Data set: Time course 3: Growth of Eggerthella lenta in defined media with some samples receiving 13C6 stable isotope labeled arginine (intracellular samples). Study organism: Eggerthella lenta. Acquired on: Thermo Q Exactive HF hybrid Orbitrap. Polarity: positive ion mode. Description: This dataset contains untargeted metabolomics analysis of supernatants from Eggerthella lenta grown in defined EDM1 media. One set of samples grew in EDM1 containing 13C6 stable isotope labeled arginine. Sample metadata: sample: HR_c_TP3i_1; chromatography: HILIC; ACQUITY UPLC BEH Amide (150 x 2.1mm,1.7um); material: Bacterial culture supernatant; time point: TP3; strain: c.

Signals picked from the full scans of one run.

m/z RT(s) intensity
268.1396 175 4.0e4
128.9509 175 2.3e5
141.9526 175 1.8e5
198.1954 175 7.5e4
355.8766 175 5.1e4
99.9691 175 4.8e4
246.2428 176 4.6e4
214.1260 177 6.5e4
214.0499 177 5.6e4
538.7233 177 9.6e4
99.9691 177 5.3e4
464.7233 177 5.1e4
180.1383 177 4.8e4
432.2383 177 4.3e4
97.9726 177 4.2e4
196.1615 178 2.5e5
141.9535 178 2.0e5
184.9894 178 1.1e5
196.1560 178 9.6e4
198.1960 178 9.2e4
214.1226 178 6.4e4
231.1300 178 6.0e4
78.0423 178 4.9e4
119.0715 178 4.8e4
146.9875 178 4.3e4
140.9667 178 4.3e4
494.8121 178 3.9e4
176.9598 178 3.9e4
214.0295 178 2.0e5
214.0604 178 8.7e4
154.9670 178 4.0e4
215.1054 179 9.9e4
141.9895 179 6.0e4
260.2590 179 4.0e4
290.2326 180 5.8e4
99.0133 180 5.1e4
214.1316 181 4.3e4
145.0974 182 6.1e4
214.0537 182 5.2e4
200.0747 182 3.9e4
